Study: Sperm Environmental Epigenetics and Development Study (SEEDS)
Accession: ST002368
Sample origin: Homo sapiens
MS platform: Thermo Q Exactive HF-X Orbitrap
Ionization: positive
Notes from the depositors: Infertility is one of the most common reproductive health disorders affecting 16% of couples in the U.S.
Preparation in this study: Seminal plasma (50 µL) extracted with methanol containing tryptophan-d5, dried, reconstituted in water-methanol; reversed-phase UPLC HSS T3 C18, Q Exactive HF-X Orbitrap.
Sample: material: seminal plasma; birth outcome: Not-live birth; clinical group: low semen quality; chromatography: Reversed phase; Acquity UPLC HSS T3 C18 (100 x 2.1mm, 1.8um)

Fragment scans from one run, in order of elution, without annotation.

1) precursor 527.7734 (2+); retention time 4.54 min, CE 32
strong (>30%): 527.7722
medium (5-30%): 84.0442 84.0805 110.0718 129.1026 138.0532 512.7668 518.7623 519.2615
weak (<5%): 86.0963 101.0709 160.0359 201.1267 333.1539 470.2470 479.2354 511.2258 513.2721 513.9959 643.2833 762.3839 864.3239 1032.5354

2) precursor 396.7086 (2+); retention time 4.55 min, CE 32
strong (>30%): 86.0965 106.0500 187.1080
medium (5-30%): 60.0447 72.0809 84.0809 88.0396 127.0869 129.1024 142.0868 169.0979 188.1111 215.1029 216.1366 445.2776 574.2825 578.3147
weak (<5%): 141.1036 170.0814 240.1354 255.1446 301.1527 330.1924 342.1786 360.1893 473.2701 556.2803 579.3171

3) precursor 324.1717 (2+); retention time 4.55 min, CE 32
strong (>30%): 74.0601 84.0446 203.1033 417.2466 546.2919
medium (5-30%): 56.0498 70.0654 86.0962 102.0552 112.0875 115.0865 116.0710 140.0706 167.0827 168.0665 175.1188 185.0941 204.1059 209.0924 213.0893 231.0975 269.1234 271.1782 284.6381 288.2023 304.1633 418.2513 433.2035

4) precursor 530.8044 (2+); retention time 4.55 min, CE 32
strong (>30%): 84.0808 86.0966 110.0713 129.1025 156.0771 201.1237 682.3798
medium (5-30%): 84.0440 105.0658 141.1023 183.1121 216.0957 229.1175 275.1732 302.7733 344.1393 455.2599 464.2668 481.2581 492.9446 525.2854 525.6173 526.4623 532.8014 589.3483 624.8682 671.9443 682.8726

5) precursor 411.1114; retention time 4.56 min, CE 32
strong (>30%): 411.1111
weak (<5%): 60.0442 70.0654 84.0444 84.0813 86.0962 128.8825 129.1023 261.1400 393.1016

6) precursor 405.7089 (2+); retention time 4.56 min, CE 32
strong (>30%): 86.0965 129.1020 136.0874 383.7114
medium (5-30%): 60.1863 77.2391 84.0441 84.0804 87.0552 95.0607 100.3327 101.0706 110.0713 132.1027 164.0812 194.4920 212.0923 292.1395 309.6530 318.1657 318.6576 327.1729 361.2039 375.2014 384.2179 393.1861 410.2114 521.2866

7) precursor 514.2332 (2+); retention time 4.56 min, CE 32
strong (>30%): 84.0813 110.0717 129.1026 302.7902 492.2390 492.7379
medium (5-30%): 84.0442 86.0964 106.5433 111.3717 207.1233 465.0947 683.8842

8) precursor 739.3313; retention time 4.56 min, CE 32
strong (>30%): 53.8273 67.7946 110.0716 164.6412 383.5723
medium (5-30%): 68.1221

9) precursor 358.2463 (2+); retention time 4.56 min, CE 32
strong (>30%): 51.8501 53.7708 66.3513 68.1039 70.0653 84.0806 111.4836 112.1121 129.1401 172.6761 217.1254 231.8475 335.8718

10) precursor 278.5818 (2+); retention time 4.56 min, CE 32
strong (>30%): 100.1121 112.1121 116.0702 136.0759 149.0231 219.0554
medium (5-30%): 55.0783 57.0689 72.9371 79.2650 81.0703 129.1390 141.5854 146.0970 157.1521 186.2566 205.9878 227.6299 264.8739 298.5995

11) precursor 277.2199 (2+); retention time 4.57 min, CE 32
strong (>30%): 81.0701 99.0808 112.1124 129.1389 203.2224 217.1219
medium (5-30%): 58.0660 84.0810 84.9604 85.0283 100.1124 101.1157 124.9919 130.1401 143.0031 157.1524 166.1594 205.0039 210.1711 218.1249 218.8706 223.0146 235.1737 248.9883 267.0037 268.2183 302.8032 315.2025

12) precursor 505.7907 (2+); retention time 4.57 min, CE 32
strong (>30%): 129.1023 505.7915
medium (5-30%): 70.0649 84.0808 116.0708 442.2770
weak (<5%): 84.0441 86.0965 110.0716 130.1064 139.0878 197.1036 214.1249 216.1345 222.1244 240.1371 279.1471 302.8023 386.2266 391.7167 434.2610 434.7647 448.2587 457.2685 496.7891 543.2986 570.3666 771.4407

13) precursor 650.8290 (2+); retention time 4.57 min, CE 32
strong (>30%): 187.1443 578.6149 578.9369 579.2692 867.4232 867.8918
medium (5-30%): 101.0708 110.0716 121.0280 126.0555 129.1022 142.1226 144.0666 187.1822 188.1469 215.1388 274.0906 434.1901 543.6027 543.9342 579.6012 618.3259 618.6480 650.8264 825.4499 825.9456 868.4106 868.8846

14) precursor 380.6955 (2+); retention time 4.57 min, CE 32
strong (>30%): 53.3621 55.4821 72.0809 84.0806 110.0715 112.1132 120.1926 129.1027 129.1382 452.3073 530.3993

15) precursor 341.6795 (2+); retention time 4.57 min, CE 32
strong (>30%): 86.0965 110.0714 240.1400 319.6846 320.1860
medium (5-30%): 84.0809 129.1031 132.1020 137.1080 155.1174 207.1131 220.1193 221.1029 224.1406 225.1286 231.6294 240.6411 249.0987 254.1379 263.1430 269.1611 273.1204 304.6792 310.6785 311.1769 370.2152 380.1955 507.2692

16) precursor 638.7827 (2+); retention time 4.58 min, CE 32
strong (>30%): 101.0717 110.0718 129.1018 132.0773 209.0580 218.1484 226.0812 243.1089 333.1791 605.2862 638.7914 1034.4463
medium (5-30%): 130.0659 366.2283 370.6175 621.2722 633.8190 634.0621

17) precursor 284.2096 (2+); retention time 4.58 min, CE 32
strong (>30%): 58.0656 84.0811 112.1122 275.2039 284.2129 286.0127
medium (5-30%): 64.0348 75.3521 81.0697 97.2925 98.0970 99.0800 110.0718 129.1390 243.6850 257.6871 266.6961 268.0019 268.9792 275.7018 302.0585

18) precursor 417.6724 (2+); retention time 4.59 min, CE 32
strong (>30%): 133.0609 244.0930
medium (5-30%): 84.0445 87.0555 88.0394 101.0711 129.0661 130.0654 159.0918 181.0601 186.0867 209.0561 226.0822 227.0660 284.0885 301.1140 430.1708
weak (<5%): 134.0642 145.0609 184.0730 199.0741 216.0970 273.1195 274.1212 370.1395 371.1256 388.1450 517.2008

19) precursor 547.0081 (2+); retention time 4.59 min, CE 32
strong (>30%): 84.0445 84.0808 110.0715 129.1023
medium (5-30%): 86.0965 87.0555 88.0393 101.0715 141.0667 147.0777 158.0929 201.1237 216.1365 459.2318 502.7551 522.7531 523.2778 543.8753 544.0771 544.2685 563.6295 563.9678 615.8312 637.5776 637.8281 651.3432 673.3521 737.3649

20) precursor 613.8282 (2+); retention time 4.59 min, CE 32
strong (>30%): 613.8282
medium (5-30%): 86.0962 101.0705 110.0709 129.1024 187.1434 332.1464 541.9376 542.2748 658.3492 722.3491 812.4157 812.9113 813.4146
weak (<5%): 102.0548 157.0977 185.0924 197.1020 222.1240 235.0943 473.2064 499.1941 524.2126 542.6027 554.2841 596.1976 604.8201

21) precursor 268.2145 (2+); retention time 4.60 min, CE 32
strong (>30%): 81.0699 84.0809 99.0805 112.1123 201.6594 259.2097 259.7036 268.2146
medium (5-30%): 58.0655 98.0966 127.1230 129.1385 201.1270 210.1725 210.6752 213.1610 219.1391 241.6912 250.2021 250.6960 251.1966 260.2022 291.2058 402.3061 407.2933 419.3374
weak (<5%): 202.1614 345.2537

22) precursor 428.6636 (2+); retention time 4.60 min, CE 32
strong (>30%): 88.0393 133.0610 244.0923 427.1547 613.2342
medium (5-30%): 70.0652 84.0445 84.0811 86.0965 110.0717 115.0500 129.0665 129.1017 130.0661 155.0440 159.0923 226.0824 227.0662 338.1447 340.1248 410.1275 411.1399 411.6422 453.1877 499.1905 524.2169 596.2095 614.2338

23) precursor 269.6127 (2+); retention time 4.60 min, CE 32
strong (>30%): 261.1000 269.6130
medium (5-30%): 81.0699 84.0444 84.0808 86.0965 99.0804 112.1122 130.0863 136.0761 205.5835 214.0957 214.5884 224.0923 252.0952 260.6095 260.7072 261.2096 261.6014 297.0736 315.0862
weak (<5%): 58.0653 147.1132 197.1292 241.0879 247.1044 260.2173 261.7187

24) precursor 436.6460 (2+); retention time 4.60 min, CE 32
strong (>30%): 130.0657 299.1084 334.6258 356.6232 370.6189 392.1410 428.1326 436.6456
medium (5-30%): 72.0808 84.0444 129.1022 290.1023 290.5984 299.6079 313.1057 315.1050 322.1103 326.1147 335.1272 347.6194 357.1206 371.1190 379.1320 379.6263 383.1364 392.6395 419.6248 428.6352

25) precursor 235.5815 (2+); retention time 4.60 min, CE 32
strong (>30%): 178.0681 187.0734 207.0316 235.5815
medium (5-30%): 86.0964 130.9792 146.9743 148.9894 169.0619 178.5665 187.0062 187.5749 189.0200 190.5656 196.0788 199.5711 205.0159 206.0629 225.0185 226.5770 227.0717 243.0276 284.0937 302.1010 355.1295 373.1408
weak (<5%): 114.0913 201.1224

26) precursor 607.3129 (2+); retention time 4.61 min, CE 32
strong (>30%): 129.1023 203.1028 231.0969 347.1548 607.3098
medium (5-30%): 84.0444 84.0808 86.0968 102.0550 110.0718 133.0604 140.0702 157.0972 168.0658 185.0924 201.1240 215.1390 232.0971 243.1380 360.1401 391.2671 600.9794 673.3708 793.9454 794.4454 794.9424 867.4645 868.4765

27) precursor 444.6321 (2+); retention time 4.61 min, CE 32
strong (>30%): 72.0809 84.0445 102.0551 129.1023 227.0661 337.1506 355.1617
medium (5-30%): 84.0809 88.0395 101.0711 110.0721 118.0861 130.0668 157.0980 181.0605 199.0717 226.1187 233.1136 239.1510 240.1351 361.2092 372.1860 383.1544 471.2637 472.2418 489.2701 645.3568 754.3421

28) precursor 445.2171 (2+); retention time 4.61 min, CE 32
strong (>30%): 72.0809 84.0445 129.1024 227.0662 337.1507 355.1609
medium (5-30%): 84.0807 88.0399 101.0709 102.0554 118.0865 130.0666 157.0977 181.0612 199.0714 222.1247 226.1190 233.1122 239.1497 240.1336 361.2072 372.1877 373.1726 383.1581 471.2540 472.2408 489.2662 754.3336

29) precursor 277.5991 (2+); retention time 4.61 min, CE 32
strong (>30%): 84.0443 84.0809 100.1122 129.1386 157.1520 197.1289 277.5991
medium (5-30%): 84.9601 86.0967 101.1159 112.1126 124.9915 129.0661 130.0870 142.1234 143.0024 148.6369 203.2238 205.9850 217.1240 218.8687 235.1685 259.5886 262.8943 268.5945 284.0688 294.0495 312.0641

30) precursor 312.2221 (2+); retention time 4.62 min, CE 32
strong (>30%): 312.2224
medium (5-30%): 58.0654 84.0808 112.1122 285.6990 294.7044 295.2043 299.0622 303.2178 303.7110 304.2100
weak (<5%): 70.0651 72.0809 75.0918 81.0700 95.0855 98.0965 129.1394 194.6703 257.1690 257.6716 263.7063 272.7083 286.1983 294.2116 477.2987 495.3030 566.3787

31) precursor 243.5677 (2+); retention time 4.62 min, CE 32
strong (>30%): 90.0551 185.0467
medium (5-30%): 70.0291 88.0396 104.1074 124.0398 162.0438 163.5447 176.0411 177.0489 184.9127 185.5478 191.0469 200.0527 211.5602 212.0539 226.0543 229.0025 229.0576 234.5625 235.0566 254.0592 282.0545 302.0062 309.0604 336.0656 337.0617 397.0828

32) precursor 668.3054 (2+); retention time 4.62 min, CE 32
strong (>30%): 101.0711 106.0501 129.1025 141.0659 159.0766 187.0707 193.0820 216.0980 595.4178 615.7857 659.3020 668.3038 928.4403
medium (5-30%): 102.0552 105.0661 175.0716 239.1511 240.1352 244.1294 272.1247 303.1295 355.1629 572.2649 575.2739 606.7852 607.2729 659.7930 1143.5446

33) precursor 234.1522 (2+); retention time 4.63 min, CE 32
strong (>30%): 72.0809 156.0770
medium (5-30%): 55.0544 86.0964 110.0714 112.1123 135.9457 145.0486 157.0794 171.1491 185.1667 207.0321 225.1819 234.1535 255.1704 269.1616 368.2276
weak (<5%): 84.0811 84.9595 85.0760 129.1392 142.0868 148.7117 189.9928 206.0426 256.5501 302.7853 334.2602

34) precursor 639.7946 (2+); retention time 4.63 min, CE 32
strong (>30%): 101.0713 106.0493 129.1030 140.0677 193.0822 216.0975 337.1473 355.1601 383.1550 523.2497 578.7668 639.7956 754.3295 853.3945
medium (5-30%): 102.0542 105.0663 110.0713 157.0613 175.0714 181.0614 240.1371 273.1147 303.1282 408.1662 511.2163 534.7531 750.3557 871.3984

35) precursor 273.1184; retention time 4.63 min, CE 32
strong (>30%): 273.1185
medium (5-30%): 216.0478
weak (<5%): 77.9686 84.0808 158.0182 160.0346 164.9008 202.8719 202.9119 218.8653 230.9077 240.8913 255.1058 258.9024

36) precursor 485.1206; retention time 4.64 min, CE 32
strong (>30%): 55.0450 72.0544 84.0439 84.0807 86.0961 110.0715 129.1026 212.9951 302.0101 327.0399 370.0930 468.9219

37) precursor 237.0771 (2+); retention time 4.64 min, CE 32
strong (>30%): 237.0792
medium (5-30%): 223.0636
weak (<5%): 59.2656 59.2729 73.0469 89.0420 91.0573 107.0523 174.9532 188.9693 192.9636 204.9651 206.9824 207.0322 207.0706 208.0706 218.9791 222.9783 224.0647 225.0808 255.0906

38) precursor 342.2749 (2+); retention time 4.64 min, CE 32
strong (>30%): 201.1234 342.2753
medium (5-30%): 58.0657 84.0810 86.0968 87.0559 110.0716 112.1120 229.1192 240.1423 273.7182 274.1233 305.2315 319.6838 333.7630 334.2601 510.3908 555.4097

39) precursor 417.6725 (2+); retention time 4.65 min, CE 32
strong (>30%): 78.1882 84.0444 84.0820 110.0725 133.0618 244.0953 655.1080
medium (5-30%): 69.7304

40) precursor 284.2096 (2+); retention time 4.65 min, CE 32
strong (>30%): 58.0656 81.0704 84.0805 112.1120 250.6965 259.7071 266.6985 268.2143 275.2079 275.7068 286.0119
medium (5-30%): 98.0965 99.0807 110.0716 129.1391 201.6596 204.1553 243.6920 244.1890 250.2038 259.2107 260.2030 261.2072 266.1963 268.7165 268.9798 287.0081 302.0613

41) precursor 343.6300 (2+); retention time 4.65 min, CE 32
strong (>30%): 87.0552 88.0394 110.0715 130.0655 159.0917 188.0706 201.1240 253.0927 282.5957 296.5920 303.6004 305.5979 321.1185
medium (5-30%): 70.0288 86.0967 170.0607 235.0844 236.0670 263.0783 273.5909 283.6032 294.5961 306.1007 312.1146 312.6086 326.6075 333.0830 368.1188

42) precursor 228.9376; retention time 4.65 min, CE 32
strong (>30%): 86.0965 116.0707
medium (5-30%): 70.0653
weak (<5%): 69.0698

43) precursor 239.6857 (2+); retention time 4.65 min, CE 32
strong (>30%): 72.0810 213.1619 213.6635 222.1677 225.0438 227.0218 407.2893
medium (5-30%): 84.0810 98.0967 109.0889 112.1127 131.1182 148.1123 157.1173 164.1255 169.1194 173.1297 178.1239 181.9176 209.0670 211.0297 222.6696 224.9697 225.9437 226.0477 242.0373 389.2777 408.2981

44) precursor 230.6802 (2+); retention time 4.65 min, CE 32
strong (>30%): 86.0965 87.1001 116.0707 117.0742
medium (5-30%): 70.0653 118.0757
weak (<5%): 71.0687

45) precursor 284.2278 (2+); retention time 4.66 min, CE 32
strong (>30%): 58.0655 81.0699 84.0806 112.1123 250.6949 259.7017 268.2146 275.2084 275.7046 286.0091
medium (5-30%): 55.1193 98.0963 99.0803 129.1394 201.6564 203.1637 209.9917 249.1031 251.1950 257.6869 259.2096 266.6967 268.7160 287.0030 302.0592 303.1244 389.2836 407.2889

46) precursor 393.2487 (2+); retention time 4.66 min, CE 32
strong (>30%): 74.0599 110.0716 120.0658 130.0652 159.0923 375.2362
medium (5-30%): 74.8335 84.0804 88.0388 98.0958 102.0552 176.0913 259.6920 324.2214 384.2448 482.1779 594.0372

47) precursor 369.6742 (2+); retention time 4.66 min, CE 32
strong (>30%): 84.0447 84.0809 129.1027 136.0760 147.1170 148.0767 161.1330 221.0930 279.6334 355.1420
medium (5-30%): 70.0653 72.0804 86.0965 91.0548 95.0858 101.0713 107.5729 109.1009 130.0675 135.1171 137.0802 240.1327 280.1332 302.7876 337.1285 390.1946 465.1949 518.2620

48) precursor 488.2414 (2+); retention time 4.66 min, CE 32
strong (>30%): 84.0452 86.0969 92.2424 99.0874 110.0708 129.1019 147.7312 259.1433 260.1452

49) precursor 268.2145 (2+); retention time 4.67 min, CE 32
strong (>30%): 81.0700 84.0809 99.0806 112.1123 201.6595 210.1728 259.7032 268.2148
medium (5-30%): 58.0654 98.0966 127.1227 129.1391 193.0180 194.0213 194.6517 202.1613 210.6735 219.1379 240.0260 241.6911 250.6953 258.0377 259.2100 260.2027 291.2065 345.2518 407.2899 419.3370

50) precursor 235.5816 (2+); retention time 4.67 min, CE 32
strong (>30%): 205.0160 207.0312
medium (5-30%): 55.9350 72.9373 122.0790 130.9791 146.9746 178.9776 187.0048 187.0746 189.0214 208.0340 220.9855 235.5805
weak (<5%): 54.4225 73.1082 101.3602 102.9085 102.9262 148.9899 170.8451 178.0706 179.1079 191.9693 205.9813 221.9812 302.7774 337.1814

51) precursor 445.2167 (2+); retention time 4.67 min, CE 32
strong (>30%): 72.0808 84.0444 129.1023 355.1611
medium (5-30%): 84.0808 88.0392 101.0709 102.0551 118.0863 181.0611 187.1082 222.1235 226.1188 227.0649 233.1132 239.1503 240.1341 244.1297 284.0878 337.1504 356.1612 361.2081 372.1869 383.1559 471.2565 472.2416 489.2659 754.3387
